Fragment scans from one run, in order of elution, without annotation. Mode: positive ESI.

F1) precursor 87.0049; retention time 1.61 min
strong (>30%): 70.9408 71.0108 72.9319 87.0042

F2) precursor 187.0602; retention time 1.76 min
strong (>30%): 55.9339 108.9584 123.9446 126.9687 127.0379 131.9735 136.9516 153.9550 154.9628 181.9530
medium (5-30%): 67.0168 72.9376 90.9482 118.9420 118.9488 125.9633 159.9717 177.9781

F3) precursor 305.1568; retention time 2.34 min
strong (>30%): 305.1553
medium (5-30%): 64.8984 81.0730 105.0677 121.1028 171.0564 181.1419 184.1017 200.1642 207.9674 217.9977 219.9023 230.9848 238.0210 249.8869 263.0927 263.9097 281.9244

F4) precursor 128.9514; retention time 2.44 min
strong (>30%): 97.0072
medium (5-30%): 55.9336 56.9660 59.9298 70.0635 72.9361 78.9986 82.0659 84.9378 88.0772 108.9587 118.9449 120.0241 122.0255 123.8453 123.9454 125.9607 127.0374

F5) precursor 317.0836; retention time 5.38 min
strong (>30%): 169.0058 211.0217 285.0579 286.0646
medium (5-30%): 94.0756 105.0734 131.0830 139.0388 161.0904 167.0292 205.1201 212.0225 225.1151 261.9818 281.9379 296.0580 315.2337 317.0810

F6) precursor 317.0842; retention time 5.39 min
strong (>30%): 169.0098 211.0221 285.0629 317.0872
medium (5-30%): 87.0569 139.0391 180.8784 182.0456 187.0234 187.0386 209.2013 209.9853 212.0302 229.0894 234.0339 271.8966 296.0464 302.9445

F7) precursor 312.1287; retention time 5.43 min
strong (>30%): 115.0384 171.0286
medium (5-30%): 99.0420 105.0521 111.0125 143.0344 143.0404 157.0497 186.8661 231.0477 245.0607 245.0773 245.0888
weak (<5%): 93.0719 161.0451 172.0341 201.0694 217.0794

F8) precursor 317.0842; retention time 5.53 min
strong (>30%): 211.0214 285.0607
medium (5-30%): 139.0382 141.0167 169.0146 212.0245 286.0629
weak (<5%): 97.0253 147.0798 159.0641 167.0329 187.0201 213.0259 225.0351 229.0299 253.0402 257.0749 297.9323

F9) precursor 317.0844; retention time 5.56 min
strong (>30%): 211.0215 285.0587 317.0840
medium (5-30%): 139.0370 141.0144 141.0219 167.0332 169.0137 212.0260 229.0307 286.0614 286.0675
weak (<5%): 133.0508 183.0269 185.0318 225.0382 262.0972 287.0628

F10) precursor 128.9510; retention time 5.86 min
strong (>30%): 55.9340 97.0079
medium (5-30%): 53.0398 71.9309 72.9361 82.0637 88.0782 91.9426 102.0460 110.0636 118.9462 120.0212 123.0092 123.9462 125.0084 125.9662 126.9672 127.0384

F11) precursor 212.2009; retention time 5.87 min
strong (>30%): 58.0655 212.2041
medium (5-30%): 84.9603 135.9728 138.9974 139.9554 142.1568 142.1666 197.1128
weak (<5%): 110.9293 116.9603 120.9807 141.9777 143.1706 154.0739 162.0111 165.9585 183.1493

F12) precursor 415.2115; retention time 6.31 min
strong (>30%): 219.0995
medium (5-30%): 220.1005 237.1078 260.1319
weak (<5%): 89.0576 116.9851 119.0868 133.0863 147.1094 177.1113 178.1487 219.1256 235.1280 238.1108 251.9412 252.0454 260.1204 295.2698

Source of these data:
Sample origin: Dictyotales
Instrument: UHPLC-ESI-MS qTof
Preparation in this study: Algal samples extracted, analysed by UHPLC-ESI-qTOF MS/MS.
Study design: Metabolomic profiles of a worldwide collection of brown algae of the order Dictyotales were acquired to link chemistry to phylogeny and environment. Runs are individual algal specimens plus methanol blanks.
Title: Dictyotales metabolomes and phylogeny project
